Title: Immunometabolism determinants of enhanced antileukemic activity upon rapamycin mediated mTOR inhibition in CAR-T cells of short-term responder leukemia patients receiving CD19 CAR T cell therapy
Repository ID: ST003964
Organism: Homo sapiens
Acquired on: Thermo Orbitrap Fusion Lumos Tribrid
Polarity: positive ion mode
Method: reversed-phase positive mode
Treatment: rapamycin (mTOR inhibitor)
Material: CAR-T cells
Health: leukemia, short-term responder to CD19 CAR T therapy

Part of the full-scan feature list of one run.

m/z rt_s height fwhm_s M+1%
268.246 5 3.1e6 56 17
139.982 7 4.9e6 9 -
158.961 10 1.3e7 5 -
139.982 13 4.4e6 4 -
158.961 25 1.1e7 3 -
139.982 30 4.6e6 8 -
139.982 33 4.7e6 7 -
158.961 33 1.1e7 21 -
141.959 49 6.6e6 16 -
371.101 52 2.7e7 21 31
223.064 52 3.2e6 18 -
139.982 53 3.5e6 6 -
113.964 53 2.0e6 7 -
151.035 54 1.3e7 6 4
128.019 55 3.2e7 6 3
110.009 55 2.2e7 6 3
105.003 55 4.9e6 4 2
129.020 55 4.2e6 6 9
111.009 55 3.1e6 6 7
156.014 55 2.2e6 6 3
125.986 55 4.0e6 5 4
132.998 55 3.5e6 6 2
272.944 58 3.3e6 3 12
408.919 58 2.3e6 3 -
1076.791 61 3.7e6 4 19
974.812 62 1.4e7 5 17
600.883 62 8.6e6 6 9
1042.800 62 8.6e6 5 17
736.857 62 8.4e6 6 13
804.845 62 6.5e6 6 -
872.832 62 6.0e6 4 14
1008.805 62 5.7e6 4 16
1050.787 62 4.5e6 5 -
1118.774 62 3.5e6 5 31
1178.773 62 3.1e6 5 18
1144.778 62 3.0e6 4 23
1186.760 62 2.7e6 4 36
881.320 62 2.6e6 5 65
677.358 62 2.6e6 5 94
1262.735 62 2.4e6 5 -
703.365 62 2.3e6 4 -
941.321 62 2.1e6 4 -
983.301 62 2.1e6 5 73
635.378 62 2.1e6 5 -
601.385 62 2.1e6 4 37
907.327 62 2.0e6 4 165
737.359 62 1.9e6 5 56
1017.295 62 1.9e6 5 89
873.333 62 1.9e6 4 -
1220.754 62 1.9e6 5 -
702.864 62 5.3e7 6 12
778.838 62 1.0e7 5 18
668.870 62 9.8e6 6 11
846.825 62 8.5e6 5 17
1016.793 62 5.8e6 5 29
940.819 62 5.3e6 5 20
1110.787 62 4.1e6 6 24
1084.780 62 3.9e6 5 31
847.327 62 2.8e6 5 54
669.372 62 2.3e6 4 46
609.371 62 2.3e6 5 71
949.307 62 2.3e6 5 75
805.346 62 2.1e6 4 -
1051.288 62 1.9e6 4 68
430.914 63 7.7e7 6 6
362.926 63 5.9e7 6 5
566.889 63 4.8e7 6 9
634.876 63 4.7e7 6 10
498.901 63 4.6e7 6 8
770.851 63 4.3e7 5 13
838.838 63 3.9e7 5 14
906.825 63 2.2e7 5 15
294.939 63 2.2e7 6 5
676.857 63 1.3e7 5 18
744.845 63 1.2e7 5 17
642.863 63 1.2e7 5 17
710.851 63 1.2e7 5 17
812.832 63 1.0e7 5 20
608.870 63 1.0e7 5 16
880.819 63 9.1e6 5 18
914.812 63 7.2e6 5 24
1058.774 63 6.8e6 5 27
574.876 63 6.7e6 5 18
948.806 63 6.5e6 5 26
982.800 63 6.5e6 5 24
1126.761 63 5.4e6 4 35
1194.747 63 4.0e6 4 40
1152.767 63 3.6e6 5 24
1160.752 63 3.1e6 4 -
711.352 63 3.1e6 5 66
219.083 63 3.0e6 5 -
779.339 63 2.5e6 5 74
197.101 63 2.3e6 5 -
889.307 63 2.0e6 4 132
957.294 63 2.0e6 4 116
1228.739 63 1.9e6 5 51
226.952 63 2.1e8 6 3
158.964 63 3.7e7 6 2
446.888 63 3.6e7 5 6
718.837 63 3.2e7 5 14
786.825 63 2.9e7 5 17
378.900 63 2.8e7 5 6
650.850 63 2.7e7 5 15
582.863 63 2.4e7 4 9
854.812 63 2.4e7 5 19
514.875 63 2.2e7 5 7
922.799 63 1.8e7 5 17
310.913 63 1.5e7 5 5
990.786 63 1.3e7 4 20
684.844 63 9.5e6 5 23
752.831 63 9.3e6 5 23
820.819 63 9.1e6 5 22
888.806 63 6.7e6 5 39
616.856 63 6.3e6 5 31
938.773 63 6.2e6 3 26
726.825 63 5.4e6 3 34
862.799 63 5.1e6 3 35
956.792 63 5.1e6 4 45
393.083 63 5.0e6 9 -
896.793 63 4.7e6 4 26
760.818 63 4.6e6 4 38
828.806 63 4.6e6 4 32
1006.761 63 4.5e6 3 34
1024.779 63 4.2e6 4 40
658.837 63 3.8e6 4 39
624.844 63 3.7e6 4 35
1092.766 63 3.3e6 5 41
930.786 63 3.3e6 4 41
998.773 63 3.2e6 4 44
813.333 63 3.2e6 5 63
964.780 63 3.1e6 4 48
745.346 63 3.0e6 5 71
821.320 63 2.8e6 4 70
1032.767 63 2.8e6 4 46
643.365 63 2.6e6 5 -
719.339 63 2.6e6 5 -
1100.754 63 2.5e6 3 35
1066.761 63 2.5e6 5 -
1134.747 63 2.3e6 4 -
753.333 63 2.2e6 3 97
915.314 63 2.2e6 5 78
787.327 63 2.2e6 4 -
540.883 63 2.0e6 5 -
1168.740 63 2.0e6 3 40
855.314 63 2.0e6 4 -
972.767 63 2.0e6 3 -
1040.754 63 2.0e6 3 56
242.926 64 7.3e7 5 3
258.899 64 1.1e7 4 -
734.811 64 8.5e6 3 20
462.862 64 8.4e6 4 -
802.799 64 8.0e6 3 25
870.786 64 7.7e6 3 27
394.874 64 7.4e6 4 -
174.938 64 7.2e6 5 -
666.824 64 7.0e6 3 15
598.837 64 5.9e6 3 -
530.849 64 5.1e6 4 -
692.831 64 5.1e6 3 30
794.812 64 4.7e6 3 46
326.887 64 4.0e6 4 -
122.924 64 3.0e6 4 -
1074.748 64 2.8e6 3 -
768.805 64 2.5e6 3 -
590.850 64 2.3e6 3 -
836.792 64 2.2e6 3 35
106.950 64 2.2e6 5 -
700.818 64 2.1e6 3 -
1142.735 64 2.1e6 3 -
419.045 65 2.0e7 3 12
623.007 65 1.5e7 2 16
555.020 65 1.4e7 2 14
487.032 65 1.2e7 3 12
690.994 65 9.7e6 2 -
826.969 65 7.7e6 2 -
758.982 65 7.6e6 2 19
638.981 65 5.6e6 2 -
104.107 65 5.5e6 2 11
894.956 65 5.5e6 2 -
435.019 65 5.2e6 3 -
570.993 65 4.7e6 2 -
774.956 65 4.1e6 2 -
842.943 65 4.0e6 2 -
503.006 65 3.7e6 2 -
706.968 65 3.6e6 2 -
910.930 65 3.1e6 2 -
704.916 65 2.3e6 2 -
636.929 65 2.2e6 2 -
962.944 65 1.9e6 2 -
283.070 66 8.0e7 4 9
299.044 66 3.2e7 3 8
351.057 66 2.3e7 3 10
611.138 66 7.4e6 2 -
679.125 66 6.7e6 2 -
747.113 66 5.7e6 2 -
367.031 66 5.5e6 3 -
815.100 66 4.5e6 2 -
315.018 66 2.5e6 4 -
255.978 66 2.5e6 2 -
261.088 66 1.8e8 4 9
277.062 66 3.0e7 5 8
543.150 66 1.3e7 2 19
521.168 66 1.0e7 3 19
175.119 66 8.2e6 9 -
219.027 66 4.7e6 3 -
559.124 66 3.9e6 2 -
803.230 66 3.3e6 2 -
191.040 66 2.6e6 2 -
177.025 66 2.5e6 2 -
271.040 66 2.1e6 3 -
239.106 67 5.0e8 4 8
203.053 67 6.6e7 4 6
477.204 67 3.1e7 3 19
499.186 67 2.1e7 2 18
155.043 67 5.9e6 3 -
169.986 67 3.7e6 5 -
430.066 67 2.9e6 2 -
668.165 67 2.3e6 2 -
690.147 67 2.0e6 2 -
646.183 67 2.0e6 2 -
169.058 68 1.0e7 3 5
136.048 68 6.9e6 3 -
408.084 68 3.4e6 3 -
371.159 68 3.0e6 3 -
624.201 68 2.9e6 3 -
383.116 68 2.5e6 3 -
511.117 68 2.2e6 3 -
386.102 68 2.1e6 3 -
106.050 68 2.1e6 4 -
131.053 68 2.1e6 2 -
120.065 68 2.0e6 3 -
147.077 68 5.1e7 4 6
148.004 68 1.7e7 4 2
133.061 68 1.1e7 4 4
162.112 68 8.2e6 4 -
385.175 68 7.8e6 3 16
114.066 68 7.5e6 4 5
422.172 68 2.7e6 3 -
238.045 68 2.6e6 5 -
126.022 69 1.6e7 4 2
206.055 69 1.2e7 4 6
134.045 69 1.2e7 4 5
386.159 69 6.8e6 4 18
120.065 69 4.9e6 3 5
216.063 69 4.1e6 4 -
526.173 69 2.4e6 4 24
184.073 69 7.0e7 4 5
130.050 69 6.4e7 5 6
280.092 69 6.3e7 4 9
132.065 69 1.9e7 4 6
296.066 69 1.1e7 4 8
141.959 69 2.3e6 6 -
222.029 69 1.9e6 4 -
148.060 70 1.9e8 4 6
270.064 70 8.8e6 4 11
537.195 70 7.8e6 2 -
310.057 70 6.7e6 5 11
170.042 70 6.7e6 6 4
102.055 70 4.4e6 3 4
435.128 70 3.1e6 3 14
258.110 71 1.9e8 3 9
288.075 71 4.9e6 5 9
378.116 71 2.3e6 4 -
205.068 71 2.0e6 4 -
309.129 71 8.1e6 3 11
279.048 72 2.7e6 3 -
118.086 72 9.7e6 5 6
142.948 72 5.6e6 3 -
120.966 72 3.4e6 3 -
262.907 72 3.1e6 4 -
196.961 73 9.4e6 4 -
132.077 74 5.9e6 5 5
310.113 75 3.3e6 7 12
146.118 75 2.4e6 5 8
116.071 77 2.9e7 4 0
268.246 78 2.7e6 211 -
242.115 80 6.1e6 6 9
324.059 80 3.3e6 6 10
278.123 88 4.7e6 6 13
139.982 89 2.4e6 10 3
260.113 89 2.1e6 6 12
126.136 94 4.7e8 5 6
139.050 94 4.7e6 4 7
148.118 94 3.8e6 5 6
125.131 94 9.0e6 5 -
118.086 95 4.3e6 5 5
162.076 96 6.0e6 5 6
127.140 98 3.9e6 2 -
348.070 98 2.6e8 4 11
325.043 98 7.5e6 5 10
136.062 98 6.0e6 5 6
370.052 98 5.3e6 5 11
695.133 98 5.1e6 4 26
192.159 100 9.5e6 4 10
204.123 101 1.5e7 4 10
150.058 101 1.1e7 2 7
308.091 101 1.2e8 4 12
288.189 101 8.7e7 4 13
270.179 101 5.2e7 4 11
123.055 101 8.1e6 4 8
133.032 101 3.1e6 3 6
252.168 101 2.6e6 4 13
224.173 101 2.5e6 4 8
137.046 102 2.0e7 4 5
364.065 102 1.1e7 6 10
330.073 102 2.8e6 5 11
102.128 102 2.6e6 3 6
158.961 104 5.2e6 23 -
349.054 104 2.6e6 8 12
113.964 105 2.0e6 10 -
131.031 106 2.3e6 3 -
202.180 107 3.2e6 5 12
219.041 107 4.4e7 6 6
214.086 107 2.4e7 6 7
446.023 107 9.2e6 6 45
179.049 107 3.8e6 7 7
415.093 107 3.7e6 6 14
197.059 107 3.5e6 6 8
132.037 107 3.4e6 6 7
141.015 107 3.3e6 6 7
402.033 107 2.6e6 6 17
216.033 107 2.0e6 6 16
295.976 108 4.1e6 11 5
131.031 108 3.0e6 6 -
437.028 108 2.3e6 6 21
292.005 108 2.1e6 9 11
126.136 109 3.4e6 5 -
247.008 109 2.2e6 11 9
113.964 112 2.2e6 10 -
126.136 114 1.9e6 10 -
158.961 116 5.0e6 7 -
139.982 116 4.4e6 25 -
113.964 119 1.9e6 2 -
130.050 120 2.9e7 5 6
158.961 120 5.2e6 4 -
165.055 121 2.8e6 5 15
136.076 121 2.6e6 4 18
113.964 121 2.2e6 4 -
182.081 122 1.1e7 5 15
307.083 125 1.6e7 7 22
158.961 126 7.2e6 21 -
113.964 128 2.3e6 10 4
420.074 133 4.8e6 5 16
283.058 133 4.2e6 6 9
307.038 133 4.0e6 6 10
299.030 133 3.0e6 6 11
316.033 133 2.9e6 6 9
343.147 137 4.9e6 6 13
113.964 140 2.4e6 10 -
132.102 144 1.9e7 5 7
158.961 145 7.0e6 3 -
139.982 145 5.0e6 25 -
113.964 147 2.1e6 3 -
139.982 151 5.0e6 11 -
158.961 154 7.3e6 12 -
268.104 154 2.8e6 6 11
132.102 157 2.1e7 6 7
158.961 163 7.9e6 7 -
139.982 163 5.3e6 10 -
141.959 169 5.1e6 87 -
158.961 174 7.4e6 14 -
218.139 174 2.8e6 6 10
139.982 176 5.3e6 11 -
141.959 179 5.2e6 11 -
158.961 184 7.4e6 8 -
139.982 184 5.3e6 8 -
137.046 186 4.3e6 7 5
158.961 192 7.1e6 4 -
158.961 194 7.8e6 4 -
186.956 194 2.9e6 175 -
139.982 197 5.3e6 11 -
158.961 202 7.2e6 41 -
141.959 202 5.6e6 62 3
139.982 202 5.3e6 43 -
113.964 236 2.0e6 28 -
158.961 242 6.7e6 4 -
141.959 245 4.8e6 42 4
139.982 245 4.6e6 19 -
158.961 248 6.4e6 19 -
116.966 258 2.1e6 6 -
116.966 262 2.2e6 5 -
158.961 263 5.7e6 8 -
158.961 273 5.3e6 14 -
135.945 277 2.3e6 30 -
139.982 285 4.3e6 12 -
158.961 286 5.1e6 13 -
163.940 287 2.0e6 19 -
141.959 291 4.2e6 17 -
163.940 291 2.0e6 4 -
116.966 295 2.3e6 6 -
163.940 295 2.1e6 4 -
158.961 298 5.1e6 3 -
139.982 300 4.1e6 4 -
118.943 300 1.9e6 9 3
116.966 301 2.6e6 10 -
158.961 302 5.1e6 5 -
135.945 302 2.6e6 21 3
141.959 303 4.1e6 10 -
139.982 303 3.9e6 23 -
158.961 306 4.6e6 6 -
